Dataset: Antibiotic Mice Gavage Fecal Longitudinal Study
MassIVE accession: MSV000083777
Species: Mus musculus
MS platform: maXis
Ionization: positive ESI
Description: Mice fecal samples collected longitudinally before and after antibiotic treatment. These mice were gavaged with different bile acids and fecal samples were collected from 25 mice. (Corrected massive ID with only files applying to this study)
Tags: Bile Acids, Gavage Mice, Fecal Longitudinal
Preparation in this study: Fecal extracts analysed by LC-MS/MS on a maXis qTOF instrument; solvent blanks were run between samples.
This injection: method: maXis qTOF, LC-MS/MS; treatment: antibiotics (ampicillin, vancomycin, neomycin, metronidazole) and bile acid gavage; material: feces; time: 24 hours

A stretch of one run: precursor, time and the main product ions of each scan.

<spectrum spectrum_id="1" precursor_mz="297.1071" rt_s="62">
<mass_to_charge>91.055 95.049 103.056 109.046 110.037 119.051 121.054 123.044 126.058 130.056 133.076 134.100 135.032 136.076 138.084 140.001 147.045 148.055 148.109 149.046 149.103 153.040 160.071 162.052 165.044 166.070 167.058 237.053</mass_to_charge>
<int>20.1 4.7 4.9 7.1 4.3 20.4 6.9 20.1 5.1 6.9 5.5 4.7 5.4 35.2 5.0 4.5 9.2 4.5 5.0 32.9 5.7 5.8 6.9 4.6 7.7 100.0 38.1 4.9</int>
</spectrum>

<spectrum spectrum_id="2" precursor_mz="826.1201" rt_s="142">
<mass_to_charge>97.030 138.052 146.056 147.066 168.068 188.070 189.066 203.042 204.038 204.086 205.094 206.100 247.054 265.088 276.142 292.103 320.090 322.118 337.081 339.170 350.077 366.134 435.080 601.705 622.027 623.027 814.558 824.284</mass_to_charge>
<int>4.2 4.8 5.1 4.8 8.2 63.0 7.2 7.1 4.6 11.3 30.7 5.3 5.5 10.1 4.3 7.2 5.0 4.5 5.0 5.3 4.5 4.7 4.2 4.2 100.0 23.1 6.6 5.5</int>
</spectrum>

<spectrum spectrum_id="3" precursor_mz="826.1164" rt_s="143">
<mass_to_charge>138.053 146.060 163.059 186.075 188.071 189.071 201.102 204.089 205.098 274.083 292.108 621.959 622.027 623.041</mass_to_charge>
<int>5.9 6.2 6.2 7.0 74.0 7.0 4.1 13.2 38.0 5.2 5.3 8.2 100.0 6.9</int>
</spectrum>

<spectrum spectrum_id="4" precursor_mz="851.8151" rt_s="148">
<mass_to_charge>116.070 138.050 167.027 168.061 173.055 179.037 182.042 196.060 197.041 204.088 205.090 229.153 230.154 231.114 256.083 274.091 275.097 292.103 293.104 333.123 366.080 366.139 367.146 528.182 541.235 657.237 658.227 760.162</mass_to_charge>
<int>14.0 8.8 9.5 12.3 5.5 9.4 7.2 13.6 7.5 99.3 11.2 45.5 6.4 5.8 9.4 100.0 19.2 53.8 9.4 5.5 6.1 55.4 9.4 16.5 5.3 19.5 9.0 5.4</int>
</spectrum>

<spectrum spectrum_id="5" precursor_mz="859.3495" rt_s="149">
<mass_to_charge>127.039 145.046 163.058 168.067 173.091 186.077 204.085 205.095 240.076 274.091 274.136 292.101 325.076 325.111 330.186 366.138 367.145 454.219 528.193 532.254 533.260 690.237 697.796 704.351 705.346 706.354 852.312 859.361</mass_to_charge>
<int>7.4 14.0 54.0 8.3 18.2 7.1 100.0 9.4 5.1 12.5 7.1 7.0 5.7 17.3 4.8 52.9 9.9 7.0 18.0 6.6 5.4 7.4 6.6 49.0 22.9 6.8 7.4 6.8</int>
</spectrum>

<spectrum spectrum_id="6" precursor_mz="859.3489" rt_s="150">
<mass_to_charge>126.057 138.056 145.048 163.060 164.063 168.065 173.091 186.076 204.085 205.091 274.091 274.141 325.114 366.139 367.138 431.211 454.218 454.718 501.267 528.191 532.264 535.249 535.754 690.242 704.346 705.349 706.342 852.292</mass_to_charge>
<int>4.4 5.0 11.2 63.5 7.0 9.8 23.0 9.2 100.0 10.4 4.4 7.8 17.1 40.7 4.6 4.2 7.6 10.2 10.1 16.1 13.0 5.8 5.5 10.2 68.0 24.5 5.4 6.2</int>
</spectrum>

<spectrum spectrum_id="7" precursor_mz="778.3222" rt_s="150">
<mass_to_charge>137.045 163.058 168.065 173.093 186.076 204.085 205.090 274.138 277.078 316.195 325.116 330.163 341.101 366.139 368.140 404.137 431.207 437.190 454.219 501.241 501.277 528.198 533.269 535.748 608.058 689.350 704.344 776.287</mass_to_charge>
<int>7.3 43.7 14.0 21.4 12.1 100.0 11.6 13.5 7.9 5.5 7.3 7.7 5.3 15.1 6.5 8.4 14.1 6.3 5.7 5.9 6.2 14.1 6.7 6.0 7.1 6.2 25.2 5.3</int>
</spectrum>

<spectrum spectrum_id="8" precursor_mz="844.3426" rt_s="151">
<mass_to_charge>163.060 164.066 168.069 173.090 174.101 186.070 187.056 204.046 204.086 205.088 274.144 277.066 283.052 297.110 325.116 329.184 336.157 366.138 367.146 454.209 501.262 528.202 529.187 532.238 532.272 690.253 704.357 705.352</mass_to_charge>
<int>27.7 11.4 13.5 18.9 7.4 8.1 5.8 5.5 100.0 11.0 5.8 5.7 6.7 6.4 5.7 8.7 5.9 25.2 9.6 5.8 15.2 15.5 6.0 5.8 7.7 8.4 39.2 11.8</int>
</spectrum>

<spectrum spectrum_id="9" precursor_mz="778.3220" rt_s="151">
<mass_to_charge>85.029 126.054 127.042 138.056 145.049 163.059 168.065 173.090 186.075 204.086 205.088 228.133 274.141 325.116 366.138 431.212 501.269 528.196 532.258 704.346 705.355</mass_to_charge>
<int>4.4 4.2 5.4 6.1 14.7 42.8 10.8 22.2 8.0 100.0 10.2 4.4 15.9 5.8 20.3 8.3 9.5 4.6 9.5 29.9 11.2</int>
</spectrum>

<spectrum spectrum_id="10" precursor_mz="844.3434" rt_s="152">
<mass_to_charge>106.050 138.050 145.051 163.059 168.064 173.090 174.090 186.078 204.086 205.094 206.097 241.076 274.137 295.103 296.110 325.116 366.136 367.143 431.195 454.218 501.266 528.187 535.241 663.203 690.236 704.342 705.350 706.358</mass_to_charge>
<int>6.7 7.1 7.7 29.1 7.3 25.7 7.2 6.7 100.0 8.7 7.2 7.4 6.9 15.5 5.9 19.6 29.7 7.3 9.6 12.2 11.9 9.5 6.1 5.4 6.2 57.4 14.1 4.7</int>
</spectrum>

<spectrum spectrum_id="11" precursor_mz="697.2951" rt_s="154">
<mass_to_charge>138.055 139.056 163.062 168.062 173.095 174.052 190.053 204.055 204.087 205.095 208.062 213.123 270.074 274.137 307.107 309.147 316.083 324.136 325.099 325.132 352.094 366.142 368.086 368.125 369.126 476.127 501.267 532.263</mass_to_charge>
<int>9.2 8.6 14.9 26.0 26.7 8.2 13.9 9.8 34.5 10.3 12.0 9.1 19.0 10.9 20.4 8.3 11.4 100.0 8.4 17.8 9.5 29.5 9.7 54.0 13.7 8.9 14.3 21.3</int>
</spectrum>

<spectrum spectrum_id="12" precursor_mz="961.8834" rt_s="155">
<mass_to_charge>168.062 176.063 204.083 209.087 274.090 274.122 307.109 324.136 325.131 326.131 332.209 335.105 362.142 368.127 369.128 370.110 517.199 546.240 580.290 704.333</mass_to_charge>
<int>5.6 5.7 28.2 7.0 7.9 5.5 17.2 56.8 14.7 10.1 5.7 6.3 6.8 100.0 30.2 16.4 7.0 7.6 5.6 7.2</int>
</spectrum>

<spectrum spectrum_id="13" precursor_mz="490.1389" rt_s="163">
<mass_to_charge>98.022 100.039 116.071 129.100 133.065 134.065 136.070 146.061 157.085 161.029 161.060 162.063 172.052 179.104 184.065 190.049 193.084 194.093 199.091 201.121 212.095 213.126 214.113 241.102 246.082 279.126 286.046 429.217</mass_to_charge>
<int>5.0 5.5 5.4 6.4 22.9 6.0 11.9 13.9 5.0 6.8 100.0 20.0 7.9 5.2 6.1 6.4 54.4 6.7 6.4 5.4 5.4 14.5 6.3 6.4 7.3 8.4 5.5 5.7</int>
</spectrum>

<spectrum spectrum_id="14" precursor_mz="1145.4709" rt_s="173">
<mass_to_charge>186.074 204.085 215.135 225.135 233.148 234.148 237.112 281.091 292.104 347.170 366.155 367.139 407.151 461.239 497.184 497.257 498.264 499.240 539.286 643.288 659.306 660.254 660.322 662.321 821.365 822.363 983.416 1145.479</mass_to_charge>
<int>9.8 9.5 6.2 5.1 21.6 5.5 6.1 9.7 9.9 5.3 7.1 5.8 6.5 5.8 8.9 100.0 29.8 7.8 6.2 5.3 18.7 5.7 13.7 5.3 41.8 10.6 8.8 17.1</int>
</spectrum>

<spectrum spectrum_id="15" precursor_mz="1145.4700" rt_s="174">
<mass_to_charge>163.062 204.082 215.136 233.150 265.125 324.139 334.102 362.062 366.144 367.155 461.248 478.238 479.244 489.197 497.265 498.264 499.204 546.184 659.269 659.318 660.323 710.248 745.558 821.370 822.372 823.314 1086.435 1145.476</mass_to_charge>
<int>12.5 13.0 6.6 9.5 8.9 12.9 8.1 6.3 15.3 6.4 5.9 6.3 8.4 6.0 100.0 20.6 6.1 6.3 8.6 24.1 7.4 7.7 8.6 26.3 13.5 6.2 5.7 17.7</int>
</spectrum>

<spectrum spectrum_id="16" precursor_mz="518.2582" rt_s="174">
<mass_to_charge>98.057 102.052 110.073 125.076 126.053 130.063 136.073 136.109 138.063 144.083 146.060 156.075 163.070 167.118 171.074 181.095 182.098 195.113 209.091 213.122 214.130 216.137 235.095 260.112 268.073 310.173 388.200 431.256</mass_to_charge>
<int>17.1 7.6 11.4 8.0 13.6 10.0 9.8 7.0 9.9 22.1 17.7 7.6 7.0 14.6 8.6 53.1 11.1 25.9 60.9 100.0 23.9 9.0 8.2 12.2 10.1 43.5 7.1 8.6</int>
</spectrum>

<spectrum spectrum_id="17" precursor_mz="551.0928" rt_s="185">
<mass_to_charge>106.065 107.071 146.057 160.043 173.073 174.054 175.063 175.087 191.081 192.087 201.062 210.055 213.066 222.059 238.052 241.061 249.067 259.071 267.079 277.065 278.051 287.083 294.091 295.073 312.099 313.104 333.088 334.094</mass_to_charge>
<int>100.0 8.0 7.6 57.3 8.9 17.0 7.0 7.2 63.5 10.3 25.9 7.3 14.7 7.8 12.4 13.2 23.1 29.6 25.3 24.1 21.4 19.1 11.8 29.6 54.7 7.2 86.6 16.8</int>
</spectrum>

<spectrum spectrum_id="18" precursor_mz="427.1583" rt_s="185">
<mass_to_charge>134.099 136.061 150.078 151.077 152.104 177.051 178.081 187.108 190.055</mass_to_charge>
<int>17.0 5.0 100.0 6.5 4.7 6.6 4.8 11.1 4.3</int>
</spectrum>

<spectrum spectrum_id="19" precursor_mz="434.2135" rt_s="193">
<mass_to_charge>116.068 120.081 121.083 128.073 129.103 157.105 158.093 159.093 173.057 174.057 175.117 177.049 185.163 187.139 188.069 189.105 192.064 213.122 215.140 221.126 227.084 241.102 245.129 249.123 263.140 312.151 375.234 385.136</mass_to_charge>
<int>16.4 46.7 9.6 8.6 15.9 8.8 17.8 9.3 9.8 8.3 24.2 12.6 8.6 12.3 18.0 9.1 8.1 13.9 9.1 100.0 8.8 13.1 15.5 21.5 12.0 11.7 14.3 9.4</int>
</spectrum>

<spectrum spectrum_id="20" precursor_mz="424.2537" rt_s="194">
<mass_to_charge>86.095 110.070 116.036 116.072 117.064 123.054 128.054 134.099 145.035 147.053 151.040 155.051 162.126 163.058 168.068 171.079 177.052 179.079 181.106 184.074 190.133 193.053 198.091 201.091 213.124 215.139 232.110 279.168</mass_to_charge>
<int>12.8 15.8 8.3 9.7 7.5 100.0 7.7 23.5 8.0 8.4 7.6 8.3 7.4 8.1 9.7 9.8 8.0 10.7 8.5 8.6 7.6 9.3 13.3 10.7 9.3 9.1 8.4 7.8</int>
</spectrum>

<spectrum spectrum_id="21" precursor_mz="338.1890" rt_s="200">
<mass_to_charge>84.081 91.054 105.029 117.034 119.048 120.048 145.028 146.060 147.044 149.060 164.048 175.039 176.042 177.051 179.065 207.064 208.070</mass_to_charge>
<int>4.8 14.3 4.3 5.7 32.4 5.1 37.5 5.3 41.9 6.8 6.6 100.0 6.6 20.6 6.2 69.7 5.6</int>
</spectrum>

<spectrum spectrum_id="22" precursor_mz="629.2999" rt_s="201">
<mass_to_charge>116.073 173.093 173.150 177.053 181.047 188.032 199.070 199.108 209.094 213.123 214.125 215.132 217.123 230.115 245.111 284.180 310.186 313.136 319.110 350.162 484.264 539.225</mass_to_charge>
<int>12.1 5.3 4.2 5.2 4.8 4.2 4.6 4.3 9.0 100.0 15.6 5.7 5.1 6.6 4.5 4.2 5.4 4.3 4.6 4.7 5.1 5.8</int>
</spectrum>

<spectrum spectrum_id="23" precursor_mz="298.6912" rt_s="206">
<mass_to_charge>93.047 95.063 110.071 117.034 118.060 119.046 121.041 122.074 125.061 137.069 142.091 145.027 146.036 149.057 156.073 157.077 162.136 166.059 166.095 177.054 178.033 178.057 178.132 193.106 223.153 234.120 239.121 251.149</mass_to_charge>
<int>6.6 7.4 100.0 6.7 5.4 5.7 7.5 4.9 4.7 8.0 6.5 32.5 5.2 10.6 13.5 8.3 5.0 9.7 8.5 69.9 5.6 9.1 23.3 6.2 9.2 12.0 8.8 27.8</int>
</spectrum>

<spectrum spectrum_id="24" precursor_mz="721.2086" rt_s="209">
<mass_to_charge>106.024 131.118 162.053 163.056 172.036 173.130 174.053 178.084 188.039 190.025 190.050 202.122 203.103 207.068 208.060 213.126 229.055 263.127 270.077 316.085 324.105 334.087 336.100 352.102 374.189 478.147 493.273 494.280</mass_to_charge>
<int>6.6 7.5 61.9 8.0 7.2 6.6 12.5 9.0 11.9 9.5 100.0 7.8 9.2 11.5 73.0 10.1 6.6 6.8 9.7 19.1 8.0 30.2 6.9 23.6 7.1 8.7 16.6 9.7</int>
</spectrum>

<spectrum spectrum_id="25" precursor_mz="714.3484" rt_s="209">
<mass_to_charge>116.074 146.084 151.035 154.001 162.055 174.058 175.038 179.076 180.061 185.049 190.049 207.061 208.061 213.125 222.073 225.064 284.116 312.094 346.120 419.199 464.253 465.250 476.255 493.224 493.284 494.284 495.292 711.834</mass_to_charge>
<int>4.5 4.7 6.4 4.7 9.9 8.1 4.9 7.0 5.1 5.2 12.0 6.8 10.6 5.0 6.5 4.6 5.8 5.1 5.2 7.2 8.2 4.8 4.7 8.4 100.0 42.6 5.3 4.7</int>
</spectrum>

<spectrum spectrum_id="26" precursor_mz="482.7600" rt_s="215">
<mass_to_charge>101.070 142.127 149.060 163.041 175.117 177.059 181.085 185.075 187.143 188.149 204.100 209.078 210.090 211.140 213.085 215.138 220.095 221.101 226.118 227.122 237.121 255.092 308.194 309.204 322.212 373.190 425.216 445.192</mass_to_charge>
<int>5.8 6.4 5.8 5.7 9.7 36.5 5.1 4.6 100.0 7.4 6.4 26.4 6.2 5.5 7.1 41.5 20.8 4.7 10.2 5.2 6.9 5.0 49.5 5.0 23.6 5.8 9.1 5.1</int>
</spectrum>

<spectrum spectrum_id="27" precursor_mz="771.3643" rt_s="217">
<mass_to_charge>160.042 177.056 186.124 214.114 215.133 231.126 251.138 263.139 265.148 279.123 293.145 295.164 297.140 305.140 323.161 331.177 341.172 350.124 440.211 452.220 470.236 473.217 488.234 491.220 541.260 555.273 585.289 586.300</mass_to_charge>
<int>100.0 10.7 11.8 12.4 9.8 10.4 10.6 51.5 13.7 12.5 14.8 14.0 11.8 14.2 33.7 15.0 11.3 21.1 13.1 11.0 19.3 10.0 13.5 13.7 9.6 14.9 10.7 12.6</int>
</spectrum>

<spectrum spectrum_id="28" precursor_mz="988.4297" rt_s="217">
<mass_to_charge>160.043 263.139 323.158 341.171 350.117 359.179 362.208 377.194 440.203 470.229 471.228 477.266 488.236 506.248 524.258 541.264 555.291 556.280 567.280 585.292 586.291 587.301 603.288 621.314 622.317 639.322 640.327 641.319</mass_to_charge>
<int>16.2 43.1 11.3 5.9 10.5 15.2 10.8 18.9 7.5 25.5 12.5 12.1 9.0 19.7 9.6 7.0 16.7 14.2 7.7 52.2 12.2 6.5 6.8 80.0 30.5 100.0 39.9 10.4</int>
</spectrum>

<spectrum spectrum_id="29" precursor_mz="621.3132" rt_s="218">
<mass_to_charge>116.070 160.039 177.053 178.060 251.142 263.138 264.143 265.153 279.134 293.149 295.163 323.159 331.946 335.180 341.169 351.960 352.945 373.969 393.966 413.978 415.972 455.986 457.987 475.996 477.984 540.006 541.010 558.019</mass_to_charge>
<int>8.6 10.6 35.6 6.3 7.5 35.1 8.8 11.9 8.9 23.0 28.2 18.7 8.3 7.4 14.1 8.9 6.8 10.1 23.4 10.0 12.6 18.3 7.2 13.9 19.0 100.0 9.0 25.2</int>
</spectrum>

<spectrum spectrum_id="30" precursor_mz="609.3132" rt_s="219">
<mass_to_charge>116.072 120.078 134.094 162.050 163.055 177.054 181.049 188.091 197.093 206.100 207.112 211.140 263.135 264.138 265.152 281.147 283.157 293.148 301.167 313.071 319.184 320.188 321.188 329.166 332.023 343.076 347.181 494.239</mass_to_charge>
<int>20.1 19.5 5.8 11.8 7.1 18.9 7.6 5.8 6.8 100.0 9.9 6.5 35.6 9.3 15.2 10.6 7.4 9.8 7.5 9.0 36.2 13.3 6.4 8.2 5.7 14.0 16.4 7.4</int>
</spectrum>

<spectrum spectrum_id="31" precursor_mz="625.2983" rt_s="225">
<mass_to_charge>120.080 187.106 222.097 235.105 263.140 331.960 395.966 455.990 475.993 477.988 540.007 541.006 558.025 622.027 623.032</mass_to_charge>
<int>7.3 15.3 5.6 4.6 8.8 4.6 5.3 5.2 5.0 10.2 8.7 6.5 4.5 100.0 39.8</int>
</spectrum>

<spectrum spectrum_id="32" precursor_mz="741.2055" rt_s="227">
<mass_to_charge>120.083 147.040 177.055 178.056 207.064 208.061 250.052 292.200 302.101 307.055 321.101 326.206 337.161 339.105 349.068 391.085 392.085 409.088 450.248 501.118 511.140 555.125 585.145 621.157 675.172 705.158</mass_to_charge>
<int>4.2 4.1 100.0 11.5 10.6 7.9 4.0 5.9 4.1 5.5 6.0 5.2 7.4 7.4 4.0 6.9 4.8 4.2 6.4 5.9 4.4 10.0 4.3 7.0 4.2 8.8</int>
</spectrum>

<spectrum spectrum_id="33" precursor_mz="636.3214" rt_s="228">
<mass_to_charge>116.071 120.079 187.146 215.139 218.101 221.130 236.112 249.121 251.138 261.123 263.138 265.151 269.150 279.133 281.151 293.147 295.165 297.142 313.175 323.158 331.186 341.170 349.195 359.180 426.202 440.218 470.228 488.239</mass_to_charge>
<int>22.9 15.8 10.6 10.6 20.6 8.2 26.4 9.8 23.0 10.1 100.0 35.0 15.4 27.1 9.7 31.8 61.1 13.7 46.1 43.4 45.9 28.0 16.7 19.8 8.4 20.5 19.6 8.6</int>
</spectrum>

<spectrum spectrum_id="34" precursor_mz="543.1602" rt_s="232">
<mass_to_charge>86.096 110.072 120.082 137.062 145.032 146.059 147.047 147.064 148.063 162.055 163.058 174.058 192.065 196.141 213.120 244.130 336.107</mass_to_charge>
<int>5.3 5.3 10.1 4.8 4.2 100.0 9.8 11.0 4.2 19.0 5.9 24.0 13.9 6.0 6.7 4.2 4.7</int>
</spectrum>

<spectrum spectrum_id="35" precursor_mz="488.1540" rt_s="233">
<mass_to_charge>109.028 120.079 130.065 133.058 145.025 146.060 147.059 162.055 166.049 174.055 177.054 178.058 192.065 197.081 198.083 201.124 211.147 217.133 218.133 227.143 245.129 265.118 280.129 293.130 377.183</mass_to_charge>
<int>4.6 12.5 7.1 5.4 6.9 100.0 8.5 8.3 7.5 19.2 28.0 4.9 10.8 22.0 4.4 7.7 7.0 14.6 5.2 4.4 6.1 4.5 4.8 5.1 5.7</int>
</spectrum>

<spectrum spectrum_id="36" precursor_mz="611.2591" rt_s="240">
<mass_to_charge>116.073 167.069 168.066 174.051 175.040 177.055 179.030 181.051 184.074 185.133 189.097 200.101 207.064 211.147 213.124 215.179 254.078 258.109 263.135 291.140 301.104 313.197 319.186 329.102 334.168 335.236 498.267 602.271</mass_to_charge>
<int>8.1 12.7 8.5 7.6 8.0 44.7 16.7 9.7 13.2 8.0 10.3 9.2 21.8 7.6 11.9 13.0 8.0 9.2 11.6 11.4 100.0 8.8 8.1 12.5 7.9 11.4 9.0 11.1</int>
</spectrum>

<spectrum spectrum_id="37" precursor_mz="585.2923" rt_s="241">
<mass_to_charge>116.069 120.080 122.061 126.056 138.054 166.049 167.055 213.123 251.138 277.150 278.158 295.163 297.161 541.268 542.266 585.292</mass_to_charge>
<int>6.6 9.5 6.4 5.5 23.8 100.0 9.6 5.5 9.2 5.0 4.4 23.0 5.0 5.0 4.6 13.4</int>
</spectrum>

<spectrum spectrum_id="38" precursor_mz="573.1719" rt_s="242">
<mass_to_charge>110.072 127.040 147.045 162.054 163.057 175.039 177.056 190.048 191.051 207.064 208.057 215.136 222.075</mass_to_charge>
<int>4.1 4.8 4.8 100.0 9.3 22.6 5.9 23.0 5.7 34.4 11.7 4.1 7.5</int>
</spectrum>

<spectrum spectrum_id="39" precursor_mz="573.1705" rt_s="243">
<mass_to_charge>116.071 117.073 127.035 142.050 159.115 162.054 163.038 163.066 175.040 177.054 178.042 184.073 187.145 190.048 191.045 207.065 208.056 213.121 215.139 219.135 222.072 229.156 250.104 254.057 263.136 312.191 333.170</mass_to_charge>
<int>10.6 4.8 5.1 4.9 5.1 100.0 4.8 4.3 12.6 4.7 5.4 5.2 4.1 14.9 5.8 17.7 9.3 5.6 6.1 4.3 6.8 6.4 4.5 4.4 7.9 4.2 4.2</int>
</spectrum>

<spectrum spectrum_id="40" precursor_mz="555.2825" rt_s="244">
<mass_to_charge>136.039 162.052 221.125 265.155 293.151 315.136 341.131 511.258 512.261 555.276</mass_to_charge>
<int>100.0 5.6 8.8 17.0 5.9 4.4 4.1 13.2 7.8 9.2</int>
</spectrum>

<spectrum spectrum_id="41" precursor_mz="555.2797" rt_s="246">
<mass_to_charge>116.069 136.039 137.042 137.095 147.120 159.076 167.083 170.058 171.107 177.057 201.130 205.090 210.087 211.143 213.121 215.138 219.141 221.132 223.148 265.156 266.145 266.186 292.171 326.093 393.233 472.335 511.255 555.288</mass_to_charge>
<int>7.9 100.0 5.4 5.9 6.4 5.3 5.3 5.2 7.0 6.5 5.4 5.6 5.1 5.5 10.9 10.2 5.9 11.2 8.5 26.5 5.4 5.7 5.9 6.6 5.1 7.7 8.0 8.3</int>
</spectrum>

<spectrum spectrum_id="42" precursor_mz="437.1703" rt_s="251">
<mass_to_charge>106.046 137.061 147.045 148.051 155.073 173.131 175.114 178.090 184.072 204.098 205.109 213.124 242.153 285.127 306.048 316.057 318.056 321.082 334.068 349.069 351.116 364.070 366.097 378.095 379.102 380.107 420.141 421.142</mass_to_charge>
<int>6.2 6.4 46.6 13.1 6.2 8.6 12.4 10.7 6.0 20.4 11.5 13.8 6.0 7.7 13.1 6.6 6.0 11.3 6.7 27.1 7.1 8.2 15.6 100.0 23.7 6.0 19.4 6.9</int>
</spectrum>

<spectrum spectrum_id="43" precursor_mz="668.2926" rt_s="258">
<mass_to_charge>116.070 136.077 137.080 145.006 145.029 146.030 146.060 151.041 162.059 165.090 166.062 167.069 177.054 178.054 187.141 191.070 192.076 193.061 195.005 201.058 205.122 209.078 228.090 239.137 301.105 326.123 491.235 622.032</mass_to_charge>
<int>16.2 9.2 4.6 4.6 5.3 4.6 10.4 5.3 6.0 5.1 7.1 6.9 100.0 17.0 5.7 4.7 5.2 5.2 5.3 7.5 6.0 15.4 6.2 4.6 9.2 4.6 7.8 6.7</int>
</spectrum>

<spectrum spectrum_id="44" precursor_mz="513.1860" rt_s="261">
<mass_to_charge>107.086 108.013 126.020 145.028 145.100 157.107 169.100 173.130 177.054 178.057 179.061 183.110 185.130 197.129 201.169 208.063 209.131 211.143 213.160 225.160 227.141 227.180 262.114 295.202 337.254 352.150 462.268 478.276</mass_to_charge>
<int>5.9 4.5 26.6 20.3 5.3 4.6 5.6 5.3 100.0 13.1 5.3 4.7 6.0 5.0 7.0 17.8 10.6 7.3 7.1 9.8 14.5 11.0 5.2 8.6 20.2 5.3 25.2 4.5</int>
</spectrum>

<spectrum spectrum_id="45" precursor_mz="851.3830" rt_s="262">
<mass_to_charge>133.102 145.029 147.043 162.052 174.056 177.031 177.054 178.059 207.065 209.081 235.148 248.126 265.155 266.161 291.126 293.206 335.090 336.118 411.189 413.210 430.140 441.151 441.202 442.201 443.217 463.172 512.229</mass_to_charge>
<int>4.3 6.0 12.0 8.6 8.9 4.7 100.0 16.1 8.4 4.8 10.2 5.3 35.8 10.5 6.8 6.3 4.1 4.5 24.2 5.9 4.8 4.7 30.0 9.1 4.7 5.3 4.2</int>
</spectrum>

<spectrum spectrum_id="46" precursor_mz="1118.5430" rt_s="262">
<mass_to_charge>169.049 174.057 177.055 207.059 265.146 266.160 291.140 424.180 441.202 442.208 481.276 596.228 612.173</mass_to_charge>
<int>4.2 9.4 7.6 12.4 6.7 4.1 5.4 4.2 100.0 22.4 4.9 4.3 5.0</int>
</spectrum>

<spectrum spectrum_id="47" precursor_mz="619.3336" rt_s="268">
<mass_to_charge>120.079 125.991 146.061 177.051 229.153 250.108 251.110 283.167 289.943 291.933 323.088 331.954 349.966 353.953 363.151 363.193 391.187 391.982 392.193 393.968 415.976 435.984 455.984 475.996 477.987 540.008 541.021 558.018</mass_to_charge>
<int>8.3 6.2 14.8 11.5 14.5 86.3 15.2 9.0 9.1 6.5 9.0 14.4 6.5 6.5 9.6 24.6 18.1 6.6 6.5 16.4 12.4 7.2 16.8 21.0 42.0 100.0 6.7 29.2</int>
</spectrum>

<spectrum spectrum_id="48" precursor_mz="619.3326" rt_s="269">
<mass_to_charge>147.076 159.103 177.052 207.063 249.132 250.107 251.114 263.140 289.943 326.234 331.952 333.951 351.001 351.958 363.187 364.192 393.970 395.971 413.972 415.967 455.985 457.982 475.991 477.995 478.989 540.006 541.014 558.021</mass_to_charge>
<int>7.5 7.8 20.7 7.1 10.6 23.3 7.1 14.5 8.7 7.1 12.7 12.1 7.3 19.5 22.4 7.4 29.9 7.3 7.6 8.0 17.9 6.8 23.7 44.3 9.0 100.0 10.1 26.6</int>
</spectrum>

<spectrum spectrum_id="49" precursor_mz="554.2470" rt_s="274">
<mass_to_charge>95.084 110.061 110.096 120.080 121.089 131.051 136.081 174.127 175.054 177.057 195.104 196.135 201.158 207.063 209.128 216.141 226.137 266.134 267.179 277.150 289.120 295.183 413.273 520.250 536.245 551.417 552.324 554.242</mass_to_charge>
<int>6.9 7.3 9.5 7.4 7.1 7.6 12.4 6.0 6.0 14.7 8.3 7.5 7.2 8.1 9.3 8.7 6.6 6.6 9.5 8.0 6.5 20.2 8.7 8.0 12.6 7.4 8.3 100.0</int>
</spectrum>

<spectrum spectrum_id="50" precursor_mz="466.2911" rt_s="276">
<mass_to_charge>98.984 109.097 110.071 131.088 136.060 137.057 143.084 147.111 156.074 159.121 161.061 175.114 177.052 177.094 185.122 201.163 208.063 241.119 245.129 257.153 290.135 293.182 340.192 404.279 420.275 464.182 464.283 466.295</mass_to_charge>
<int>13.5 9.1 13.9 9.6 10.9 24.2 9.0 12.6 36.7 9.5 14.6 9.7 32.3 33.9 9.4 10.7 10.2 10.2 14.7 10.4 9.6 9.6 10.6 9.6 17.1 9.8 16.0 100.0</int>
</spectrum>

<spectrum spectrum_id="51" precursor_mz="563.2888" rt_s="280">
<mass_to_charge>112.077 116.068 120.083 134.034 145.027 147.042 169.130 171.108 177.053 177.127 178.058 181.128 203.067 209.127 210.133 219.068 225.155 226.161 253.154 254.158 263.136 273.163 291.133 293.208 400.210 466.208 545.230 561.339</mass_to_charge>
<int>6.7 13.1 13.2 6.0 18.1 10.0 9.8 6.2 100.0 6.3 17.4 6.8 7.0 10.0 7.2 5.7 67.3 12.0 40.3 9.6 33.2 20.3 8.2 5.5 7.0 12.6 6.5 9.5</int>
</spectrum>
